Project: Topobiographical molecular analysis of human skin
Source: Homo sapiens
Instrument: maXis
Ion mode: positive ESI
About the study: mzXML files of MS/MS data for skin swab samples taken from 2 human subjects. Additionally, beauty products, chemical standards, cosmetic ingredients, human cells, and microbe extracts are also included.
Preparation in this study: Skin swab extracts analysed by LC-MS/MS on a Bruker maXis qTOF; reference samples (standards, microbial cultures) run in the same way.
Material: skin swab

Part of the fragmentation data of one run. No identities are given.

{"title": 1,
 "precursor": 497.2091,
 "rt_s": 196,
 "data": [[314.0966, 7], [313.0925, 27], [295.0815, 11], [253.0709, 4], [186.0843, 4], [185.0801, 23], [170.0560, 4], [169.0492, 13], [154.0608, 5], [153.0537, 9], [152.0431, 8], [151.0397, 100], [125.0601, 10]]}

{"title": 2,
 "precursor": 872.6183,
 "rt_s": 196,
 "data": [[856.5201, 39], [855.5156, 100], [793.7620, 25], [779.6536, 27], [762.0945, 26], [757.1190, 23], [745.4571, 24], [621.6968, 26], [607.0412, 23], [585.3038, 29], [579.2493, 23], [554.3253, 24], [516.1538, 23], [477.1743, 25], [441.4110, 24], [392.2517, 22], [381.2300, 22], [381.1597, 23], [380.2292, 25], [376.1964, 36], [355.1287, 41], [354.2375, 25], [265.1747, 22], [231.1378, 23], [221.1378, 42], [215.1094, 24], [213.0034, 26], [184.1093, 24], [183.1326, 24], [158.0943, 23], [153.0453, 25], [146.1328, 25], [145.0652, 22], [133.0884, 69], [131.0851, 27], [125.0556, 23]]}

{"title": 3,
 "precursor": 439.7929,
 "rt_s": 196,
 "data": [[438.2702, 18], [437.7796, 33], [437.2755, 68], [437.2361, 17], [436.7736, 17], [429.2620, 38], [428.7658, 62], [428.2610, 50], [421.2392, 12], [417.7388, 12], [406.2443, 19], [395.2279, 18], [320.1806, 21], [295.6912, 13], [287.1748, 16], [283.1773, 17], [276.1556, 23], [254.1438, 43], [252.1679, 18], [233.0779, 40], [232.1277, 40], [221.1393, 39], [211.0620, 15], [210.1160, 42], [195.1270, 13], [188.1030, 62], [177.1112, 49], [166.0905, 22], [144.0784, 14], [134.0903, 13], [133.0865, 100], [87.0442, 14]]}

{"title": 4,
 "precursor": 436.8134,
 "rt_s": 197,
 "data": [[435.2298, 25], [435.1654, 11], [429.7647, 9], [429.2636, 10], [428.7619, 46], [428.2618, 100], [419.1223, 7], [406.2523, 9], [405.7539, 10], [397.2466, 8], [295.6873, 8], [276.1528, 9], [265.1685, 8], [265.1450, 9], [254.1419, 14], [252.1682, 10], [243.1529, 13], [237.1491, 10], [232.1315, 21], [221.1363, 38], [210.1180, 12], [199.1266, 22], [188.1030, 11], [177.1112, 28], [166.0917, 15], [144.0763, 14], [134.0886, 10], [133.0852, 67], [102.0681, 9]]}

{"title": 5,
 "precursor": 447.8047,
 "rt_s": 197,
 "data": [[446.2982, 17], [445.7916, 18], [440.2517, 17], [439.7541, 59], [439.2514, 100], [438.9790, 10], [438.2831, 15], [437.2764, 34], [436.7758, 38], [428.2566, 14], [427.2787, 12], [427.1848, 12], [413.2573, 12], [409.2013, 12], [403.1270, 10], [331.7609, 10], [325.1491, 10], [323.0052, 12], [276.1519, 20], [263.1254, 10], [254.1408, 22], [243.1516, 10], [232.1274, 16], [223.0946, 14], [221.1641, 19], [221.1138, 10], [215.0568, 10], [213.1745, 10], [210.1202, 10], [181.0881, 11], [177.1138, 26], [147.1198, 10], [133.0871, 19], [123.0450, 10], [122.0655, 10], [121.0878, 10]]}

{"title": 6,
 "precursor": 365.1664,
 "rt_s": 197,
 "data": [[363.1792, 83], [359.1187, 34], [349.1815, 38], [336.2046, 37], [327.2336, 51], [326.2284, 100], [310.2346, 34], [309.2052, 86], [308.2200, 60], [305.1256, 48], [291.1647, 37], [285.0835, 35], [268.1486, 34], [253.1999, 38], [251.1974, 49], [234.1928, 46], [230.0719, 35], [227.1260, 37], [225.1021, 37], [223.1258, 74], [223.0931, 46], [210.0741, 38], [207.0964, 54], [195.1016, 38], [185.1150, 37], [163.0776, 34], [161.0553, 35], [151.0741, 37], [143.1082, 38], [131.0493, 35], [123.0780, 35], [120.0944, 35], [117.0634, 37], [109.1025, 43], [107.0048, 34], [102.9795, 38]]}

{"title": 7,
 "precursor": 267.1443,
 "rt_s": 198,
 "data": [[265.1436, 100], [263.0537, 34], [248.1082, 31], [247.1383, 26], [247.0841, 47], [246.0549, 25], [245.0386, 31], [239.1002, 25], [239.0480, 25], [231.1391, 29], [225.0960, 27], [225.0155, 26], [224.1693, 27], [222.1498, 25], [215.1238, 26], [211.0606, 39], [211.0173, 26], [209.1155, 43], [205.0870, 42], [203.1404, 37], [201.0977, 26], [195.0986, 35], [188.0920, 25], [183.1002, 26], [173.0954, 30], [171.0926, 29], [163.9699, 27], [149.1000, 31], [144.0516, 37], [142.0590, 26], [131.0546, 29], [129.0557, 26], [107.0864, 48], [105.0701, 43], [98.9541, 25], [95.0828, 30]]}

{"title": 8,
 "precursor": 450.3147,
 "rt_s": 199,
 "data": [[428.7610, 21], [428.2655, 15], [415.2669, 10], [406.2464, 10], [376.2310, 10], [372.2359, 10], [371.2279, 10], [327.2015, 11], [309.1917, 23], [303.0593, 10], [301.2099, 11], [287.1759, 16], [276.1216, 13], [265.1648, 48], [251.1632, 25], [243.1516, 83], [239.1524, 13], [222.1451, 15], [221.1377, 80], [219.1206, 14], [201.1118, 14], [199.1249, 64], [177.1137, 100], [175.0951, 21], [155.0985, 17], [137.0983, 11], [134.0903, 22], [133.0859, 86], [102.0687, 17]]}

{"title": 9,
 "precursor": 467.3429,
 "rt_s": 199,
 "data": [[465.2430, 20], [465.1653, 14], [461.7691, 31], [461.2649, 69], [459.7949, 26], [459.2863, 50], [458.7885, 100], [451.2684, 14], [450.7758, 15], [450.5513, 8], [450.2695, 30], [339.7165, 8], [333.2038, 10], [320.1885, 13], [305.1210, 8], [295.1494, 12], [274.1791, 9], [268.0900, 13], [265.1724, 13], [265.1412, 14], [254.1400, 9], [240.1036, 9], [232.1302, 14], [221.1352, 43], [218.1027, 12], [210.1076, 12], [177.1140, 15], [159.1058, 8], [133.0853, 40], [102.0635, 9], [95.0867, 10], [89.0583, 11]]}

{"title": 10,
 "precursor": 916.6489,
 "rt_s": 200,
 "data": [[789.9896, 93], [677.9751, 100], [593.1606, 23], [566.0231, 25], [565.9612, 57], [563.9762, 29], [545.9572, 73], [543.9472, 25], [515.9956, 34], [499.1454, 26], [471.9584, 24], [453.9449, 44], [451.9520, 26], [433.9409, 39], [411.1946, 23], [394.1913, 22], [367.2039, 24], [339.9453, 22], [331.1058, 22], [321.9284, 69], [319.9372, 40], [319.1292, 24], [318.9252, 22], [268.0021, 24], [258.9597, 29], [250.9110, 35], [249.0061, 23], [227.9298, 37], [217.1055, 23], [207.1222, 23], [205.1298, 22], [183.1568, 24], [167.0741, 30], [155.0799, 26], [133.0867, 33], [130.0718, 23]]}

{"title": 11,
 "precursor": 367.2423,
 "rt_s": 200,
 "data": [[365.1912, 17], [365.1361, 100], [347.2314, 4], [309.1657, 20], [291.1495, 4], [252.1274, 6], [251.1263, 24], [249.1522, 5], [243.1384, 4], [185.1007, 4], [165.0257, 4]]}

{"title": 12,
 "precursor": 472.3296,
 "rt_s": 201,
 "data": [[470.2829, 14], [469.1734, 14], [457.2881, 10], [450.2747, 28], [449.9226, 9], [448.2163, 9], [441.2750, 16], [428.7621, 14], [428.2669, 10], [353.2174, 12], [331.7138, 11], [331.1998, 22], [310.1961, 11], [309.1947, 22], [287.1764, 33], [283.1783, 16], [277.1499, 12], [265.1652, 80], [252.1558, 10], [243.1509, 80], [243.0950, 11], [239.1485, 13], [230.1413, 10], [222.1381, 14], [221.9098, 9], [221.1381, 82], [208.1306, 16], [199.1235, 75], [186.1312, 9], [178.1173, 10], [177.1122, 67], [168.1104, 10], [155.0982, 71], [134.0866, 12], [133.0862, 100], [102.0669, 18]]}

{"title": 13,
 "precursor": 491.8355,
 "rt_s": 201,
 "data": [[490.3163, 17], [490.2044, 9], [489.8156, 36], [489.3128, 72], [489.1450, 7], [485.2867, 9], [484.7874, 8], [484.2823, 22], [483.7822, 59], [483.2783, 100], [482.3094, 8], [481.8044, 15], [481.3022, 34], [480.8015, 65], [473.2961, 13], [473.2388, 8], [472.7845, 10], [472.2825, 16], [244.0941, 6], [233.0733, 6], [232.1272, 8], [231.1727, 7], [221.1385, 13], [219.1492, 7], [199.1234, 10], [177.1128, 17], [133.0852, 25]]}

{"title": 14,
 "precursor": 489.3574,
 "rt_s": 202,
 "data": [[486.6845, 10], [484.2819, 18], [483.7793, 47], [483.2784, 100], [482.3047, 9], [481.8039, 30], [481.3031, 78], [480.7995, 98], [473.1696, 13], [472.7979, 10], [472.2866, 15], [450.7834, 9], [449.2355, 9], [439.2488, 12], [405.2213, 11], [399.1966, 12], [389.1744, 9], [295.6982, 9], [281.1677, 13], [276.0918, 9], [261.1142, 17], [257.0706, 11], [251.1541, 10], [239.1442, 9], [233.0732, 13], [232.1305, 14], [177.1127, 39], [160.9938, 9], [133.0858, 19]]}

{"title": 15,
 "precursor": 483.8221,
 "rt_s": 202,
 "data": [[482.2936, 18], [481.8002, 69], [481.3000, 69], [481.2344, 16], [480.8006, 100], [477.5695, 14], [473.2982, 26], [472.7979, 17], [472.2914, 30], [465.2418, 12], [459.2842, 16], [425.1720, 13], [320.1849, 19], [301.1263, 15], [295.6898, 21], [276.1590, 20], [265.1625, 29], [254.1457, 12], [249.1467, 18], [239.1482, 17], [232.1281, 18], [221.1393, 37], [210.1106, 20], [188.1025, 28], [178.1199, 17], [177.1116, 93], [166.0939, 19], [156.0773, 14], [155.1012, 12], [144.0762, 13], [133.0845, 78], [111.0947, 12], [110.0706, 45]]}

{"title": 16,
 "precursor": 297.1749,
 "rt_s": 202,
 "data": [[295.1521, 10], [293.1476, 23], [283.1519, 16], [280.1443, 50], [279.1382, 79], [261.1828, 14], [260.1738, 16], [253.1207, 13], [251.0995, 10], [247.1697, 10], [247.0620, 11], [241.0844, 19], [237.0927, 20], [226.1032, 11], [225.0910, 66], [224.0801, 11], [223.0709, 19], [219.1051, 18], [213.0895, 22], [212.0782, 12], [211.0739, 100], [202.1225, 12], [200.0778, 15], [199.0743, 24], [193.1206, 11], [191.1071, 10], [174.0623, 13], [168.0558, 16], [165.0657, 15], [161.1008, 13], [161.0536, 21], [149.1331, 12], [131.0488, 18], [129.0726, 10], [107.0497, 32], [103.0551, 13]]}

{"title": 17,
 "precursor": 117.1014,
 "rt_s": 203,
 "data": [[115.0769, 21], [115.0522, 23], [104.0597, 26], [102.9270, 24], [99.0817, 51], [92.1169, 31], [89.0611, 100]]}

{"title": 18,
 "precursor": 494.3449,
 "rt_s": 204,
 "data": [[492.7872, 8], [475.2608, 9], [472.2892, 10], [470.2378, 9], [459.2719, 9], [459.2399, 9], [451.2902, 9], [444.7547, 8], [441.2624, 19], [439.2368, 8], [397.2469, 11], [363.2259, 9], [353.2029, 13], [340.2068, 8], [337.1604, 8], [331.2035, 8], [327.2015, 13], [309.1924, 27], [287.1807, 22], [283.1736, 10], [266.1658, 9], [265.1631, 43], [243.1507, 78], [233.0773, 16], [222.1370, 16], [221.1370, 83], [199.1238, 43], [177.1113, 100], [155.0973, 15], [133.0853, 50], [124.0805, 13], [102.0645, 16]]}

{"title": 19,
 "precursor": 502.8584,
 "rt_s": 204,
 "data": [[495.3073, 35], [494.8047, 25], [494.2993, 68], [480.8024, 21], [472.2867, 18], [458.7908, 33], [441.2689, 14], [405.2174, 33], [397.2583, 17], [387.1902, 15], [365.1401, 18], [353.2146, 26], [307.1493, 14], [298.1705, 29], [295.6927, 25], [289.1343, 18], [287.6877, 15], [287.1787, 20], [283.1732, 14], [276.1562, 43], [265.1691, 22], [254.1407, 38], [243.1508, 23], [232.1335, 20], [221.1408, 66], [210.1144, 24], [199.1221, 29], [199.0981, 18], [177.1121, 75], [155.0354, 24], [134.0884, 21], [133.0857, 100], [96.0897, 14]]}

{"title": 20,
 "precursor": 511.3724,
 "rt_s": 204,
 "data": [[509.2704, 15], [506.3011, 10], [505.7942, 28], [505.2947, 55], [504.3101, 11], [503.8210, 16], [503.3125, 38], [502.8141, 100], [494.2888, 12], [397.2367, 9], [397.2025, 8], [335.1879, 12], [311.0951, 11], [303.0939, 8], [284.1376, 13], [277.1087, 9], [269.0740, 9], [247.0863, 13], [221.1333, 15], [199.1290, 8], [177.1147, 15], [134.0847, 8], [133.0871, 34], [124.0915, 11], [120.0769, 11], [102.0660, 22]]}

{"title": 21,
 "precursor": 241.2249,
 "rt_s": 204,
 "data": [[239.1227, 85], [239.0542, 59], [235.1205, 54], [233.0611, 54], [230.0991, 56], [225.1504, 85], [224.2111, 56], [224.1277, 71], [223.1268, 76], [219.0992, 56], [215.0306, 54], [213.1223, 63], [209.1558, 54], [209.0744, 61], [207.0760, 54], [207.0511, 73], [202.0713, 56], [200.0728, 68], [197.0053, 51], [193.0985, 54], [192.0749, 59], [191.0566, 100], [188.0703, 59], [180.0489, 54], [173.1324, 56], [173.0853, 51], [165.0844, 51], [161.1032, 51], [143.1059, 95], [142.0921, 51], [125.0599, 71], [124.1191, 63], [123.1171, 98], [113.0648, 73], [111.1178, 51], [105.0355, 51]]}

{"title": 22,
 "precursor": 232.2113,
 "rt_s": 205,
 "data": [[223.0811, 19], [216.0693, 36], [215.1325, 19], [215.0692, 30], [215.0217, 17], [212.0323, 19], [211.0895, 20], [209.0662, 32], [207.0563, 21], [207.0362, 20], [198.0698, 19], [197.0079, 37], [193.1233, 18], [187.0301, 22], [172.1396, 17], [172.0744, 22], [171.1364, 100], [165.9924, 21], [164.0870, 17], [163.0699, 18], [161.1334, 25], [159.9092, 19], [152.1171, 19], [147.1125, 21], [147.0788, 17], [143.0487, 17], [134.0656, 18], [132.9560, 19], [129.1167, 21], [127.0511, 18], [125.0622, 19], [117.0857, 19], [115.0565, 19], [107.0932, 20], [105.0313, 19], [101.0257, 25]]}

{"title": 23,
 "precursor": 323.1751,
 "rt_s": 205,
 "data": [[321.1662, 100], [316.7821, 40], [306.2343, 42], [283.2099, 45], [277.1763, 38], [265.2533, 40], [259.1708, 62], [249.0360, 38], [244.1003, 44], [239.1064, 55], [235.1203, 44], [229.1319, 44], [226.0844, 40], [223.0455, 51], [220.1864, 42], [211.0845, 40], [208.1333, 45], [207.1392, 38], [197.0917, 42], [195.1066, 42], [187.1579, 38], [186.0905, 56], [183.1029, 38], [177.0045, 47], [167.1034, 44], [165.0690, 42], [149.0997, 45], [148.0714, 40], [140.9874, 40], [137.0959, 36], [129.9969, 36], [121.0636, 42], [121.0286, 42], [109.1024, 69], [105.0701, 40], [105.0300, 53]]}

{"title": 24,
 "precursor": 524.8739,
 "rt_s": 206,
 "data": [[523.2832, 42], [523.1815, 31], [522.8102, 20], [516.8124, 32], [516.3173, 79], [505.3029, 22], [502.8141, 51], [480.7925, 26], [459.2951, 22], [365.1287, 28], [343.1049, 49], [339.7242, 28], [317.6983, 29], [309.1920, 23], [295.6929, 43], [265.1650, 41], [254.1433, 32], [243.1508, 31], [232.1317, 57], [230.1503, 32], [221.1368, 55], [210.1146, 37], [209.1562, 21], [199.0595, 50], [193.0515, 29], [182.0511, 29], [181.0491, 100], [177.1132, 97], [134.0909, 21], [133.0870, 87], [102.0675, 36], [93.0715, 21], [89.0627, 21]]}

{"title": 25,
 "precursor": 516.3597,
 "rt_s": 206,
 "data": [[513.8119, 13], [503.3138, 16], [501.8985, 14], [495.3067, 13], [484.2532, 13], [483.3086, 18], [481.2826, 19], [472.2863, 19], [445.2159, 14], [414.2196, 13], [397.2453, 18], [353.2178, 19], [331.1996, 14], [327.1273, 14], [310.1960, 20], [309.1871, 21], [287.1777, 23], [283.1703, 20], [266.1614, 17], [265.1660, 100], [243.1532, 68], [230.1442, 15], [229.0807, 15], [222.1409, 20], [221.1361, 67], [199.1240, 26], [190.1217, 15], [178.1187, 13], [177.1123, 68], [155.1037, 14], [133.0846, 91], [111.0800, 13], [102.0674, 28]]}

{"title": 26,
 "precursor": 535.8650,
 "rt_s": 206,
 "data": [[534.3417, 32], [534.2667, 6], [533.8447, 39], [533.3391, 100], [533.2814, 6], [532.2765, 6], [528.3075, 16], [527.8038, 26], [527.3063, 34], [526.3246, 7], [526.1356, 5], [525.8277, 13], [525.3290, 26], [524.8232, 43], [501.0659, 6], [472.2920, 9], [453.1714, 5], [426.7640, 6], [373.1482, 7], [355.8407, 6], [337.1039, 26], [254.1384, 6], [232.1262, 6], [223.0930, 6], [222.1411, 7], [210.1114, 9], [177.1160, 9], [159.1007, 6], [134.0909, 8], [133.0860, 19], [129.1031, 8], [102.0685, 6]]}

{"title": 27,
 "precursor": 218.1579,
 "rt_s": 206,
 "data": [[203.1128, 7], [203.0252, 7], [202.1139, 18], [202.0828, 7], [201.1113, 100], [185.1154, 7], [184.1064, 9], [183.0977, 6], [179.0030, 8], [165.9950, 7], [165.0869, 8], [163.0217, 8], [159.0355, 8], [141.0228, 8], [137.0954, 8], [129.0540, 22], [121.1008, 7], [117.0010, 8], [111.0434, 20], [105.0339, 17], [101.0610, 12]]}

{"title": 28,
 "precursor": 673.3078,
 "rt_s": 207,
 "data": [[671.3657, 4], [622.9313, 5], [511.2117, 4], [421.1618, 4], [369.1676, 6], [347.1483, 5], [345.1674, 5], [344.1120, 6], [343.1017, 9], [331.1539, 5], [327.1595, 16], [314.0927, 10], [313.0911, 65], [295.0833, 12], [261.0852, 6], [203.1062, 4], [203.0647, 4], [199.0602, 6], [181.0490, 41], [169.0485, 12], [163.0737, 4], [152.0419, 7], [151.0390, 100], [137.0584, 9], [131.0850, 5], [127.0399, 5], [125.0573, 10]]}

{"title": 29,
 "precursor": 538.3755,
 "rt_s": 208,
 "data": [[536.2900, 14], [536.2347, 14], [535.8124, 23], [535.2904, 14], [531.8223, 15], [516.3135, 28], [510.0000, 14], [494.3002, 24], [472.7902, 17], [472.2898, 14], [406.2424, 16], [397.2439, 14], [375.2307, 14], [371.2274, 14], [354.2128, 16], [353.2190, 16], [338.1046, 13], [337.1068, 38], [328.2047, 13], [327.2054, 18], [309.1909, 23], [287.1740, 42], [283.1697, 28], [265.1625, 95], [243.1501, 68], [222.1429, 16], [221.1389, 68], [220.1260, 15], [199.1241, 42], [178.1134, 12], [177.1112, 100], [175.0947, 23], [155.0981, 24], [133.0857, 86], [124.0802, 18], [102.0683, 15]]}

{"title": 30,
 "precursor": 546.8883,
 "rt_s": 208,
 "data": [[545.3163, 10], [545.1996, 20], [538.8276, 20], [538.3296, 38], [528.3343, 10], [527.2947, 18], [525.3286, 12], [524.8298, 18], [483.2823, 11], [397.2432, 13], [384.2246, 11], [366.1235, 11], [365.1354, 17], [340.2142, 14], [339.7208, 16], [337.1081, 82], [320.6862, 12], [309.1865, 16], [298.1718, 14], [295.6921, 25], [276.1478, 11], [274.1834, 12], [265.1565, 14], [233.0795, 12], [230.1502, 10], [222.1435, 12], [221.1363, 15], [210.1163, 16], [177.1107, 51], [166.0872, 24], [133.0860, 100]]}

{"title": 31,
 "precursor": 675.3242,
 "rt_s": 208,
 "data": [[642.4795, 6], [514.1137, 6], [467.2974, 6], [467.1446, 6], [453.2029, 7], [419.8957, 6], [416.2348, 7], [415.2281, 9], [413.8595, 7], [408.9075, 6], [377.1954, 8], [366.1352, 7], [365.1367, 44], [363.1726, 9], [351.2135, 6], [343.1064, 6], [337.1038, 21], [333.1714, 7], [328.1548, 12], [327.1596, 13], [314.0911, 14], [313.0911, 63], [308.1369, 6], [305.0877, 6], [283.0843, 9], [233.0700, 9], [219.0988, 9], [203.1100, 6], [169.0473, 7], [163.0748, 10], [161.0653, 7], [152.0412, 19], [151.0758, 8], [151.0393, 100], [137.0577, 15], [125.0615, 11]]}

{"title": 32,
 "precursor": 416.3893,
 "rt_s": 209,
 "data": [[399.3513, 53], [399.2520, 58], [398.3331, 60], [391.0946, 51], [381.1186, 53], [357.1845, 64], [351.0935, 53], [344.1395, 58], [342.2574, 60], [330.1512, 51], [329.1368, 58], [325.2098, 51], [299.0781, 53], [248.1801, 51], [248.0768, 51], [234.1518, 73], [233.0799, 51], [223.1315, 60], [221.1314, 51], [219.1491, 53], [215.0858, 51], [209.1097, 100], [203.1894, 51], [201.1625, 56], [199.0812, 56], [191.0318, 53], [172.1213, 58], [165.1255, 56], [139.0486, 49], [131.0759, 51], [124.0836, 56], [115.0842, 60], [111.0842, 56], [109.0671, 49], [107.0826, 53], [107.0541, 58]]}

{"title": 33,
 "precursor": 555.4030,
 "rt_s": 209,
 "data": [[553.3318, 43], [549.8206, 48], [549.3232, 41], [548.2934, 16], [547.8426, 30], [547.3395, 53], [547.2418, 16], [546.8427, 100], [538.3283, 26], [537.9332, 19], [521.3155, 17], [518.2604, 16], [482.5614, 17], [438.2708, 14], [434.2966, 20], [429.1824, 16], [351.1680, 16], [337.1220, 22], [311.1772, 18], [305.1393, 16], [276.1544, 16], [242.9089, 15], [195.1067, 14], [181.0773, 26], [177.1116, 28], [162.0812, 14], [146.0942, 14], [139.0372, 14], [133.0857, 96], [127.1138, 15], [124.0769, 15], [102.0671, 18], [89.0590, 16], [85.0652, 15]]}

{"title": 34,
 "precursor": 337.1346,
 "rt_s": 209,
 "data": [[335.1803, 100], [335.1475, 20], [327.1453, 15], [326.7499, 14], [321.2067, 16], [317.1590, 15], [303.6686, 16], [295.0502, 19], [277.1412, 14], [273.1167, 16], [260.1640, 14], [257.0435, 15], [254.1035, 15], [253.1410, 15], [249.1082, 16], [235.1448, 15], [234.1763, 18], [234.1063, 16], [233.1551, 16], [210.0913, 15], [209.1529, 15], [189.1323, 18], [181.0881, 16], [159.0832, 15], [159.0631, 14], [155.1061, 16], [153.0848, 14], [151.0792, 21], [142.0731, 14], [141.0878, 15], [141.0535, 14], [132.0852, 17], [125.0956, 17], [123.0795, 23], [119.0859, 17], [109.1003, 20]]}

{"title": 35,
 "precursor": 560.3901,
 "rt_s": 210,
 "data": [[558.2977, 30], [541.8232, 20], [540.6483, 23], [539.8489, 20], [529.3239, 22], [519.0078, 20], [516.8329, 24], [514.8265, 18], [507.3160, 19], [459.2772, 24], [459.2454, 18], [406.7476, 20], [400.1306, 17], [397.2357, 32], [384.7238, 18], [377.6784, 17], [351.1756, 23], [338.1087, 26], [337.1071, 100], [331.7029, 23], [331.2107, 18], [293.1357, 27], [289.1800, 23], [267.1582, 27], [265.1625, 49], [264.0653, 18], [254.1384, 18], [243.1485, 22], [221.1396, 54], [219.1265, 18], [205.0472, 17], [201.1090, 18], [190.1234, 19], [177.1122, 53], [149.0529, 24], [133.0849, 80]]}

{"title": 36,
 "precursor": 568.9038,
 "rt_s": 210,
 "data": [[567.3054, 59], [567.2225, 28], [566.3060, 65], [566.2590, 32], [565.3752, 30], [560.8451, 23], [560.3349, 33], [551.3135, 24], [546.8341, 26], [522.2255, 25], [516.3253, 35], [505.1911, 22], [469.2509, 21], [452.2493, 21], [427.7627, 35], [415.2053, 22], [403.1668, 22], [384.2716, 21], [365.1443, 40], [296.1877, 22], [278.1670, 24], [269.1131, 24], [261.1110, 22], [230.1455, 22], [221.1368, 33], [178.1155, 33], [177.1124, 32], [175.0979, 22], [151.0426, 46], [133.0852, 100]]}

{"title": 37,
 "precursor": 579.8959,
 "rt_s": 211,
 "data": [[578.3665, 55], [577.8690, 52], [577.3654, 100], [577.3002, 18], [576.9402, 10], [572.3317, 11], [571.8445, 15], [571.3226, 21], [569.8530, 22], [569.3460, 14], [568.8531, 20], [568.7935, 11], [391.1931, 10], [370.1386, 11], [369.1280, 12], [366.1400, 16], [365.1407, 13], [361.1674, 10], [339.7316, 10], [337.1100, 16], [309.1185, 11], [267.1539, 28], [250.0662, 12], [249.1459, 11], [210.1144, 11], [209.0828, 14], [177.1131, 15], [144.0803, 14], [137.0995, 10], [133.0825, 38], [102.0671, 11]]}

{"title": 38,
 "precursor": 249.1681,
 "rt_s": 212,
 "data": [[247.0846, 85], [232.1302, 88], [232.0757, 96], [230.1111, 96], [219.1257, 96], [219.0757, 73], [209.1501, 73], [192.0694, 77], [191.1414, 69], [185.1263, 81], [183.1514, 85], [182.0767, 92], [175.1105, 88], [173.1402, 100], [160.0652, 85], [153.0887, 73], [147.1198, 88], [147.0475, 96], [143.1630, 73], [137.0950, 100], [135.9715, 81], [135.0804, 81], [133.1005, 73], [131.0783, 81], [129.0738, 85], [109.0983, 96], [106.0690, 81], [105.0314, 92]]}

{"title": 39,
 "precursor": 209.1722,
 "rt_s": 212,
 "data": [[207.1393, 8], [193.1576, 22], [191.1428, 14], [175.1465, 25], [173.1320, 12], [169.0547, 9], [163.1690, 9], [163.1475, 9], [162.9862, 9], [153.1257, 12], [150.1382, 18], [150.0644, 9], [149.1315, 42], [149.0968, 22], [149.0591, 49], [147.1140, 10], [138.0987, 23], [137.0964, 76], [136.1197, 20], [136.0852, 14], [135.1165, 34], [135.0800, 33], [134.1052, 23], [133.1014, 100], [121.1018, 24], [121.0693, 9], [120.0900, 9], [119.0537, 9], [115.0540, 10], [109.1017, 52], [109.0636, 13], [107.0858, 18], [107.0494, 17], [105.0697, 32], [105.0330, 34], [103.0574, 8]]}

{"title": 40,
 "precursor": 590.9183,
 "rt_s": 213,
 "data": [[582.8721, 31], [582.3545, 38], [581.5433, 24], [487.2021, 29], [474.0392, 28], [463.2303, 63], [433.2220, 44], [415.2069, 31], [409.1955, 24], [389.8846, 25], [379.1872, 51], [373.1782, 30], [365.1373, 37], [361.1816, 25], [349.1811, 27], [343.1908, 31], [337.1028, 34], [331.1685, 33], [330.1946, 23], [325.1789, 24], [307.1676, 100], [295.1046, 46], [283.1662, 30], [277.1465, 23], [249.1479, 38], [231.0590, 24], [222.1378, 29], [208.1433, 25], [189.1104, 29], [187.1127, 42], [177.1167, 57], [145.0556, 24], [133.0858, 95], [131.0714, 39], [107.0468, 35], [102.0684, 43]]}
